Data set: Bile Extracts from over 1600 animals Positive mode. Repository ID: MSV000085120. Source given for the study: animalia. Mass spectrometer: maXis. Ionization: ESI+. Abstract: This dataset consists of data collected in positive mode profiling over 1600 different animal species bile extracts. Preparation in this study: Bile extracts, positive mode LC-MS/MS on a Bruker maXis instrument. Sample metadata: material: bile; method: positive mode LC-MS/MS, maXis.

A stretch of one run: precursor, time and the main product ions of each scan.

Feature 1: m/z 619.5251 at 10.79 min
mid (15-50%): 134.9983, 226.9410, 264.2664, 476.0052, 478.0226, 539.9290, 558.0087, 558.0406. high (above 50% of base peak): 540.0097, 619.5165.

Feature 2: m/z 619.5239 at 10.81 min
mid (15-50%): 270.9779, 352.9359, 393.9337, 393.9676, 415.9515, 557.9722, 558.0214, 617.5630. high (above 50% of base peak): 134.9919, 539.9910.

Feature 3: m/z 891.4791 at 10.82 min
low (below 15%): 135.0006, 226.8811, 226.9086, 227.9473, 270.9842, 294.9344, 686.5966, 687.6060. high (above 50% of base peak): 158.9618, 226.9492.

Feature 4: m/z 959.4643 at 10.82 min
low (below 15%): 134.9934, 151.1426, 158.9308, 270.9717, 619.5240, 686.5995, 728.4814. mid (15-50%): 158.9612, 294.9437. high (above 50% of base peak): 226.9491.

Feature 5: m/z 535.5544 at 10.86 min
low (below 15%): 134.9969, 136.0082, 162.0438, 243.2913, 266.2823, 269.2617. mid (15-50%): 269.2992. high (above 50% of base peak): 242.2816, 268.2987, 535.5571.

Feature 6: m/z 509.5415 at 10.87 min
low (below 15%): 134.9976, 242.2213, 243.2835, 256.9079, 268.3033, 271.3251. mid (15-50%): 214.2505, 270.3144. high (above 50% of base peak): 242.2814, 509.5388.

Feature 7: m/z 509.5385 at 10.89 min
low (below 15%): 135.0026, 215.2547, 243.2836, 270.3134, 271.3133, 285.2812. mid (15-50%): 214.2503. high (above 50% of base peak): 242.2811, 509.5381.

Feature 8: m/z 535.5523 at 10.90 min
low (below 15%): 134.9991, 243.2804, 285.2850, 532.5309. mid (15-50%): 242.2811, 269.3017. high (above 50% of base peak): 268.2968, 535.5540.

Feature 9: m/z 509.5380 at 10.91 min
low (below 15%): 215.2507, 243.2859, 270.3138, 271.3173. mid (15-50%): 214.2504, 242.2816. high (above 50% of base peak): 509.5379.

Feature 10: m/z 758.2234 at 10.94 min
low (below 15%): 301.0598, 360.0236. mid (15-50%): 225.0401, 239.0922, 300.0608, 355.0674, 415.0353. high (above 50% of base peak): 167.0517, 299.0595, 359.0253.

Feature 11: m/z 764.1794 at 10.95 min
low (below 15%): 167.0541, 239.0935, 300.0638, 302.0610, 359.0250, 360.0253, 361.0210. mid (15-50%): 299.0602, 301.0569. high (above 50% of base peak): 764.1772.

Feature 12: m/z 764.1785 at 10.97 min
low (below 15%): 168.0520, 225.0421, 239.0930, 300.0608, 360.0245, 361.0250. mid (15-50%): 167.0530, 299.0593, 301.0583. high (above 50% of base peak): 764.1758.

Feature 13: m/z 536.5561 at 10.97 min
low (below 15%): 243.2860, 268.2336, 270.3061, 533.5227. mid (15-50%): 269.3017, 536.5562. high (above 50% of base peak): 242.2790, 268.2961.

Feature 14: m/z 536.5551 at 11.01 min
low (below 15%): 97.0947, 243.2870. mid (15-50%): 269.3008, 536.5516. high (above 50% of base peak): 242.2815, 268.2962.

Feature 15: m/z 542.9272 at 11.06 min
low (below 15%): 135.9960, 256.2589, 270.9233, 284.2842, 311.2779, 336.1286, 365.2148, 540.5204. mid (15-50%): 270.9718. high (above 50% of base peak): 134.9994.

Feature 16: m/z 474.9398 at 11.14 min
low (below 15%): 136.0044, 227.9506, 270.9615, 270.9815, 472.4729, 473.3439. high (above 50% of base peak): 134.9992.

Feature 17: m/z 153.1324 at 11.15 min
low (below 15%): 98.0795, 111.0844, 125.1069. high (above 50% of base peak): 153.1338.

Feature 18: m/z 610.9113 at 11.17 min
low (below 15%): 158.9577, 200.9378, 202.9896, 226.9490, 271.9794, 359.1506. mid (15-50%): 270.9738. high (above 50% of base peak): 134.9974.

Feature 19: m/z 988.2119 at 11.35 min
mid (15-50%): 135.0004, 226.9423, 270.9682, 299.0576, 355.0778, 356.0514, 357.0667, 359.0235, 361.0118. high (above 50% of base peak): 988.2090.

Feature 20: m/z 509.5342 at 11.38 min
low (below 15%): 135.0014, 215.2545, 243.2919, 256.2594, 506.5363, 507.5251. mid (15-50%): 214.2540, 242.2771, 270.3105. high (above 50% of base peak): 509.5345.

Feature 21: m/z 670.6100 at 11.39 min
low (below 15%): 134.9951, 270.0668, 270.9447, 311.2912, 321.2636, 363.2320, 370.1278, 398.9866. high (above 50% of base peak): 670.6037.

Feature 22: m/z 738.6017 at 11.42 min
low (below 15%): 134.9980, 158.9501, 226.9556, 270.9793, 367.2473, 670.4778, 672.6213, 674.5971. high (above 50% of base peak): 670.6093, 671.6101.

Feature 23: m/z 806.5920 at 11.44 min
low (below 15%): 158.9640, 184.0713, 226.9475, 315.0135, 400.9994, 670.4534, 672.5995, 675.6136. mid (15-50%): 671.6175. high (above 50% of base peak): 670.6095.

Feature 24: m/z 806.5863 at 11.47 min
low (below 15%): 134.9979, 146.9823, 226.9329, 270.9510, 314.9915, 672.6162, 674.5878, 749.4827. mid (15-50%): 671.6061. high (above 50% of base peak): 670.6043.

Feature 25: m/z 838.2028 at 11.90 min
low (below 15%): 167.0532, 226.9457, 299.0607, 300.0643, 355.0707, 361.0140. mid (15-50%): 239.0922, 356.0652, 357.0677. high (above 50% of base peak): 838.2038.

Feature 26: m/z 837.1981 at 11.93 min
low (below 15%): 167.0526, 225.0441, 300.0641, 301.0618. mid (15-50%): 239.0931, 299.0575, 355.0710, 356.0681, 357.0659. high (above 50% of base peak): 837.1987.

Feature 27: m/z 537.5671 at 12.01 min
low (below 15%): 132.9755, 242.2232, 243.2855, 270.2761, 271.3149, 282.2718, 313.3181. mid (15-50%): 242.2796, 270.3116. high (above 50% of base peak): 537.5676.

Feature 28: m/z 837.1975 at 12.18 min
low (below 15%): 158.9560, 294.9386, 650.5786, 774.5903, 775.5871. mid (15-50%): 362.9264, 430.9120, 651.5855. high (above 50% of base peak): 226.9479, 837.2006.

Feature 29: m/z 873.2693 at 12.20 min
low (below 15%): 286.9858, 430.8919, 748.5609, 807.6331, 808.4852, 870.5412. mid (15-50%): 158.9615, 294.9403, 362.9266. high (above 50% of base peak): 226.9483.

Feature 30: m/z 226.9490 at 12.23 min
low (below 15%): 141.9514, 144.9835, 148.0464, 162.9565, 163.9916, 172.9824, 184.0917, 224.1100. mid (15-50%): 164.9840. high (above 50% of base peak): 162.9911.

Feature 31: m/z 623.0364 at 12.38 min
mid (15-50%): 331.9474, 393.9695, 413.9738, 415.9645, 475.9917, 477.9874, 541.0110, 558.0184. high (above 50% of base peak): 540.0096, 623.0361.

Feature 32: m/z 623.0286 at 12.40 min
mid (15-50%): 289.9395, 331.9542, 393.9666, 413.9717, 455.9869, 475.9862, 477.9849, 558.0146. high (above 50% of base peak): 540.0066, 623.0342.

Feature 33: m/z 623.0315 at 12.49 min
low (below 15%): 541.0049. mid (15-50%): 393.9717, 413.9709, 415.9721, 455.9847, 475.9911, 477.9884, 558.0158. high (above 50% of base peak): 540.0046, 623.0316.

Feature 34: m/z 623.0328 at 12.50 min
low (below 15%): 331.9511, 541.0085. mid (15-50%): 393.9665, 413.9756, 455.9845, 475.9968, 477.9910, 558.0176. high (above 50% of base peak): 540.0073, 623.0312.

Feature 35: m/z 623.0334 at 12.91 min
low (below 15%): 331.9536. mid (15-50%): 393.9694, 413.9754, 415.9720, 455.9893, 475.9919, 477.9879, 558.0157. high (above 50% of base peak): 540.0071, 623.0329.

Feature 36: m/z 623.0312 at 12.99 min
low (below 15%): 331.9516, 413.9783. mid (15-50%): 393.9679, 415.9729, 455.9874, 475.9910, 477.9885, 558.0173. high (above 50% of base peak): 540.0063, 623.0305.

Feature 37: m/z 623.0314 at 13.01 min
low (below 15%): 331.9514, 413.9761, 415.9718. mid (15-50%): 393.9700, 455.9875, 475.9904, 477.9884, 558.0163. high (above 50% of base peak): 540.0043, 623.0320.

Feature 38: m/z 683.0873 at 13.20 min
low (below 15%): 223.0609, 225.0406, 240.0747, 299.0607, 359.0247, 558.0361, 602.0450, 621.9344. mid (15-50%): 623.0469. high (above 50% of base peak): 622.0262.

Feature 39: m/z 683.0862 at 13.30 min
low (below 15%): 299.0490, 355.0722, 429.1006, 539.9624, 540.0062, 558.0067, 622.9673. mid (15-50%): 359.0322, 623.0140. high (above 50% of base peak): 622.0276.

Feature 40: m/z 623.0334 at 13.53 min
low (below 15%): 415.9720, 541.0099. mid (15-50%): 393.9723, 413.9746, 455.9864, 475.9901, 477.9878, 558.0183. high (above 50% of base peak): 540.0072, 623.0318.

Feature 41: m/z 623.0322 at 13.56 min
low (below 15%): 331.9520. mid (15-50%): 393.9677, 413.9772, 415.9719, 455.9841, 475.9951, 477.9892, 558.0177. high (above 50% of base peak): 540.0067, 623.0321.
